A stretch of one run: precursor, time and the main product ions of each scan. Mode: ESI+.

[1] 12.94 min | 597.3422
above 70% of base peak: 597.3458
10-30%: 595.3505 / 310.3098
below 10%: 594.6072 / 361.2361 / 311.3097 / 309.3302 / 184.8936 / 174.0506 / 152.1256

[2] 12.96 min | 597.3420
above 70% of base peak: 597.3448
10-30%: 595.3444 / 310.3175
below 10%: 594.6112 / 567.3472 / 500.8067 / 482.7709 / 471.2266 / 427.0086 / 101.0680

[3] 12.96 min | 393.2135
above 70% of base peak: 393.2082
10-30%: 391.1901 / 222.9062
below 10%: 390.7376 / 371.2251 / 319.1364 / 226.9530 / 192.9142 / 125.8342

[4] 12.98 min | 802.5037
above 70% of base peak: 802.5004
10-30%: 798.5515
below 10%: 799.5526 / 799.4305 / 729.4000 / 551.3094 / 419.2431 / 246.1062 / 155.0651 / 123.0717

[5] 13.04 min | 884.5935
above 70% of base peak: 884.5941 / 713.4479
30-70%: 133.0827
10-30%: 715.4524 / 714.4559 / 277.2178 / 234.1964 / 233.1912
below 10%: 523.2688 / 90.0600

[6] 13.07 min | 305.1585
above 70% of base peak: 305.1591
10-30%: 303.1398
below 10%: 92.0566

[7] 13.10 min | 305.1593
above 70% of base peak: 305.1577
10-30%: 303.1412
below 10%: 243.1084 / 138.9058

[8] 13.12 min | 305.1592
above 70% of base peak: 305.1571
10-30%: 303.1529
below 10%: 286.3311 / 284.0528 / 257.8954 / 208.1659 / 129.9837 / 91.0461

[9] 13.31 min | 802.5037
above 70% of base peak: 802.5023
10-30%: 798.5427
below 10%: 799.5472 / 729.4147 / 669.4255 / 391.1853 / 287.1430 / 199.0965 / 133.0832 / 89.0578

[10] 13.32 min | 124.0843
above 70% of base peak: 124.0848
10-30%: 123.9636 / 123.0927
below 10%: 123.9483

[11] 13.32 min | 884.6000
above 70% of base peak: 884.6040 / 713.4477
30-70%: 714.4545
10-30%: 867.5580 / 715.4487 / 287.1466 / 233.1953 / 133.0849 / 121.0618 / 89.0552

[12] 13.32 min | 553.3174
above 70% of base peak: 553.3198
30-70%: 551.3196
10-30%: 550.6323
below 10%: 551.6241 / 551.2610 / 550.3337 / 257.1391 / 229.0822 / 202.0439 / 80.9410

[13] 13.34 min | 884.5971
above 70% of base peak: 884.5905 / 713.4482
30-70%: 714.4565
10-30%: 277.2177 / 233.1954 / 133.0853 / 89.0577 / 87.0415
below 10%: 500.3400 / 149.0511

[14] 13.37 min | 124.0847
above 70% of base peak: 124.0844
10-30%: 83.0568

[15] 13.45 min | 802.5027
above 70% of base peak: 802.5026
below 10%: 798.5547 / 781.5260 / 730.4117 / 729.4073 / 669.4125 / 551.3092 / 479.2522 / 419.2232 / 199.0909

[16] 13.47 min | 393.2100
above 70% of base peak: 393.2134
10-30%: 391.2011
below 10%: 391.2563 / 391.1567 / 372.1999 / 324.9893 / 226.9609 / 219.0759 / 166.9397 / 158.9813

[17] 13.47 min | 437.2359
above 70% of base peak: 437.2381
10-30%: 435.2076 / 162.9949
below 10%: 435.2632 / 434.7663 / 434.2649 / 272.0333 / 266.9912 / 256.9118 / 216.9219

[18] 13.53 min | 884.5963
above 70% of base peak: 884.5991
30-70%: 713.4452
10-30%: 757.4738 / 715.4507 / 714.4373 / 277.2151
below 10%: 868.5676 / 867.5833 / 233.1936 / 133.0910

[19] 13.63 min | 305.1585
above 70% of base peak: 305.1573
10-30%: 303.1418
below 10%: 303.1646 / 260.8830 / 218.9113

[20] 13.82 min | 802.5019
above 70% of base peak: 802.5027
10-30%: 798.5505
below 10%: 799.5652 / 669.4156 / 463.2550 / 375.2002 / 331.1784 / 246.1046 / 227.1293 / 117.0886

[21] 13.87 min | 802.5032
above 70% of base peak: 802.5014
below 10%: 800.5378 / 799.5452 / 798.5536 / 729.4005 / 669.4286 / 391.2024 / 347.1670 / 331.1766 / 315.1805

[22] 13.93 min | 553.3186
above 70% of base peak: 553.3185
10-30%: 551.3274 / 550.6338
below 10%: 551.6292 / 331.1736 / 298.3536 / 216.9229 / 215.0967 / 190.9023 / 147.1151

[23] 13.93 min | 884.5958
above 70% of base peak: 884.6023 / 713.4382
30-70%: 714.4456 / 89.0555
10-30%: 868.5840 / 757.4791 / 715.4736 / 277.2187 / 233.1900 / 191.1047

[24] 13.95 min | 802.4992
above 70% of base peak: 802.5056
below 10%: 799.5435 / 798.5599 / 669.4201 / 552.3196 / 463.2538 / 435.2171 / 421.2378 / 233.1962 / 199.0902

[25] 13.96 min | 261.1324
above 70% of base peak: 261.1316
below 10%: 259.1165

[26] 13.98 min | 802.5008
above 70% of base peak: 802.5038
below 10%: 799.5482 / 798.5553 / 713.4467 / 670.4150 / 669.4267 / 419.2304 / 331.1755 / 287.1464 / 271.1507

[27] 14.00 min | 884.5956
above 70% of base peak: 884.5961
30-70%: 714.4537 / 713.4436 / 277.2182
10-30%: 867.5654 / 757.4755 / 259.2019 / 233.1895 / 171.0563 / 133.0841

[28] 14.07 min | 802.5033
above 70% of base peak: 802.5016
10-30%: 798.5463
below 10%: 799.5555 / 729.4136 / 669.4229 / 567.2972 / 331.1690 / 287.1458 / 243.1199 / 215.0899

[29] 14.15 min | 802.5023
above 70% of base peak: 802.5032
below 10%: 798.5471 / 729.3980 / 670.4295 / 567.3051 / 479.2498 / 463.2513 / 391.1934 / 375.1995 / 158.9656

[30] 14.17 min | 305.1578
above 70% of base peak: 305.1584
10-30%: 303.1398
below 10%: 303.0721 / 286.1924 / 212.2473 / 138.9050

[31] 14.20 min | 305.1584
above 70% of base peak: 305.1545
10-30%: 303.1371
below 10%: 248.2014 / 236.0602 / 148.9413 / 80.9447

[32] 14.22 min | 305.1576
above 70% of base peak: 305.1562
10-30%: 303.1414
below 10%: 168.0368 / 82.9379

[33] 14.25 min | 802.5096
above 70% of base peak: 802.5036
10-30%: 798.5475
below 10%: 799.5601 / 798.6251 / 729.4075 / 669.4132 / 463.2529 / 287.1490 / 271.1480 / 171.0616

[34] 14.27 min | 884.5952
above 70% of base peak: 884.5999
10-30%: 714.4456 / 713.4453 / 311.2919 / 277.2196 / 89.0562
below 10%: 801.4998 / 757.4757 / 259.2062 / 175.0947

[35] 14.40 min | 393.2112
above 70% of base peak: 393.2138
10-30%: 158.9607 / 90.9728
below 10%: 391.2570 / 391.2277 / 391.1982 / 391.1047 / 390.7332 / 277.0836 / 226.9544

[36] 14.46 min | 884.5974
above 70% of base peak: 884.5955
10-30%: 713.4529 / 277.2194 / 233.1921 / 131.0646 / 89.0573
below 10%: 714.4396 / 199.0923 / 177.1202 / 133.0861

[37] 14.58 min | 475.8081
above 70% of base peak: 475.8085 / 89.0561
30-70%: 467.7976 / 467.2908 / 177.1104 / 133.0854 / 121.0611
10-30%: 459.2636 / 411.2376 / 233.1900

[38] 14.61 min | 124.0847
above 70% of base peak: 124.0854
below 10%: 82.9362

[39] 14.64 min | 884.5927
above 70% of base peak: 884.5970
10-30%: 277.2172 / 233.1886 / 133.0855 / 89.0563
below 10%: 868.5801 / 278.2202 / 177.1160 / 149.1270 / 147.0795

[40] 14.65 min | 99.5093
above 70% of base peak: 97.0075 / 87.9948 / 78.9964
30-70%: 98.0045

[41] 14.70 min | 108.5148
above 70% of base peak: 96.0057 / 86.9998
10-30%: 98.0097 / 86.0047
below 10%: 105.0127 / 92.0104 / 90.9430 / 85.0445 / 77.9893

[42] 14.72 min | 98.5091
above 70% of base peak: 96.0060 / 87.0020
10-30%: 97.0067 / 88.0183 / 88.0017 / 86.0033
below 10%: 78.9952

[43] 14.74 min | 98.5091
above 70% of base peak: 87.0004
30-70%: 96.0061
10-30%: 97.0071
below 10%: 87.0895 / 85.9420

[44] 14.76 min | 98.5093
above 70% of base peak: 96.0051
30-70%: 87.0008
10-30%: 97.0073 / 90.9460 / 86.0063 / 82.9925

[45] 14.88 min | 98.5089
above 70% of base peak: 96.0059 / 87.0005
10-30%: 95.0077 / 86.0004 / 77.9971
below 10%: 90.9412 / 87.8894 / 87.0884

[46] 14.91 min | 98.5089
above 70% of base peak: 96.0063 / 87.0020
10-30%: 90.9422 / 82.9927
below 10%: 95.0062 / 90.0023 / 88.0020

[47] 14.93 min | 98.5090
above 70% of base peak: 87.0006
30-70%: 96.0054
10-30%: 90.9437
below 10%: 97.0033 / 92.9471 / 88.9481 / 88.0017 / 86.0017 / 77.9931

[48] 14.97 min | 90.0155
above 70% of base peak: 87.0012
below 10%: 88.0023 / 85.9454 / 81.9348 / 77.9896

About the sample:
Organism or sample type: Citrus sinensis
Instrument: maXis 4G
Study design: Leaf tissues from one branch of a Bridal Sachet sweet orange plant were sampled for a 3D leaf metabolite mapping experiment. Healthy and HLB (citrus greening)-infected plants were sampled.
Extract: ethanol (100%)
Material: leaf
Dataset: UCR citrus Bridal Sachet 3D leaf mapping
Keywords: citrus, orange, HLB, greening, leaf
